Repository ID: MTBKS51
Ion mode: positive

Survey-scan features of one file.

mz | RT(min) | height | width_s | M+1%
512.400 | 12.85 | 5.7e1 | 16 | -
468.372 | 12.85 | 4.6e1 | 10 | -
468.379 | 12.86 | 4.9e1 | 8 | -
125.968 | 12.87 | 3.2e1 | 3 | -
141.986 | 12.88 | 3.9e1 | 6 | -
112.518 | 12.88 | 3.3e1 | 25 | -
528.402 | 12.92 | 5.2e1 | 13 | -
186.970 | 12.94 | 6.4e1 | 5 | -
149.953 | 12.94 | 4.1e1 | 10 | -
102.508 | 12.94 | 3.5e1 | 30 | -
158.963 | 12.95 | 7.7e1 | 46 | -
223.989 | 12.95 | 4.3e1 | 9 | -
498.380 | 12.95 | 3.6e1 | 7 | 25
512.395 | 12.95 | 6.4e1 | 6 | -
424.352 | 12.95 | 3.8e1 | 15 | -
141.958 | 12.96 | 3.4e1 | 5 | -
556.427 | 12.98 | 3.4e1 | 7 | -
143.962 | 13.04 | 5.3e1 | 15 | -
101.072 | 13.04 | 5.2e1 | 7 | -
380.318 | 13.04 | 3.6e1 | 5 | -
141.963 | 13.05 | 4.6e1 | 4 | -
484.369 | 13.06 | 6.0e1 | 17 | -
424.350 | 13.06 | 4.0e1 | 5 | -
396.328 | 13.07 | 4.2e1 | 25 | -
223.986 | 13.09 | 4.5e1 | 8 | -
141.984 | 13.10 | 3.9e1 | 6 | -
572.417 | 13.10 | 3.5e1 | 8 | -
556.425 | 13.10 | 3.5e1 | 3 | -
410.345 | 13.11 | 5.1e1 | 13 | -
149.952 | 13.11 | 4.2e1 | 9 | -
454.359 | 13.11 | 3.8e1 | 6 | -
440.352 | 13.12 | 5.3e1 | 5 | -
223.988 | 13.17 | 5.2e1 | 8 | -
572.426 | 13.17 | 4.7e1 | 24 | -
143.962 | 13.18 | 5.6e1 | 16 | -
182.966 | 13.20 | 7.5e1 | 30 | -
140.996 | 13.20 | 5.1e1 | 19 | -
149.025 | 13.21 | 3.5e1 | 16 | -
186.972 | 13.23 | 6.3e1 | 3 | -
526.417 | 13.23 | 3.8e1 | 7 | -
512.396 | 13.23 | 4.8e1 | 16 | -
614.465 | 13.23 | 4.6e1 | 19 | -
498.398 | 13.23 | 3.8e1 | 4 | -
380.306 | 13.23 | 3.2e1 | 4 | -
335.271 | 13.24 | 3.3e1 | 8 | -
396.335 | 13.25 | 3.5e1 | 4 | -
454.364 | 13.26 | 5.0e1 | 13 | -
512.389 | 13.27 | 4.5e1 | 5 | -
154.975 | 13.28 | 4.9e1 | 6 | -
468.360 | 13.28 | 4.1e1 | 8 | -
243.885 | 13.29 | 3.4e1 | 3 | -
182.963 | 13.30 | 8.5e1 | 3 | -
141.986 | 13.30 | 4.5e1 | 12 | -
186.977 | 13.31 | 6.6e1 | 4 | -
158.003 | 13.32 | 5.6e1 | 29 | -
556.418 | 13.32 | 3.5e1 | 12 | -
115.965 | 13.34 | 5.0e1 | 75 | -
182.963 | 13.34 | 7.5e1 | 4 | -
570.441 | 13.35 | 4.6e1 | 22 | -
149.953 | 13.37 | 4.6e1 | 26 | -
572.432 | 13.39 | 3.6e1 | 7 | -
113.965 | 13.40 | 4.1e1 | 13 | -
658.487 | 13.41 | 3.6e1 | 4 | -
366.318 | 13.43 | 3.4e1 | 6 | -
790.561 | 13.44 | 3.4e1 | 4 | -
115.967 | 13.45 | 4.1e1 | 5 | -
340.349 | 13.45 | 3.6e1 | 21 | -
410.345 | 13.45 | 5.2e1 | 13 | 44
154.967 | 13.48 | 3.4e1 | 7 | -
186.976 | 13.49 | 7.4e1 | 11 | 14
151.953 | 13.49 | 3.2e1 | 28 | -
526.414 | 13.50 | 5.5e1 | 23 | 46
440.348 | 13.50 | 5.7e1 | 29 | -
614.466 | 13.51 | 5.3e1 | 11 | -
570.438 | 13.52 | 5.1e1 | 11 | -
243.884 | 13.52 | 3.7e1 | 9 | -
440.345 | 13.55 | 5.1e1 | 4 | -
165.987 | 13.55 | 3.4e1 | 7 | -
556.420 | 13.56 | 3.4e1 | 7 | -
223.987 | 13.57 | 7.4e1 | 32 | -
396.328 | 13.58 | 3.4e1 | 5 | -
422.364 | 13.58 | 3.4e1 | 8 | -
186.974 | 13.59 | 6.5e1 | 3 | -
424.368 | 13.59 | 4.4e1 | 5 | -
440.356 | 13.60 | 6.2e1 | 3 | -
140.996 | 13.60 | 6.0e1 | 11 | -
468.368 | 13.60 | 4.6e1 | 2 | -
570.451 | 13.61 | 6.2e1 | 5 | -
572.428 | 13.61 | 4.5e1 | 11 | -
703.509 | 13.62 | 3.3e1 | 6 | -
512.409 | 13.63 | 4.1e1 | 4 | -
165.985 | 13.63 | 3.9e1 | 59 | -
379.296 | 13.63 | 3.5e1 | 10 | -
396.337 | 13.64 | 4.8e1 | 6 | -
454.361 | 13.64 | 4.6e1 | 4 | -
410.349 | 13.65 | 5.8e1 | 12 | -
498.391 | 13.65 | 3.5e1 | 7 | -
438.379 | 13.66 | 4.1e1 | 3 | -
468.380 | 13.66 | 3.5e1 | 2 | -
335.272 | 13.67 | 4.5e1 | 6 | -
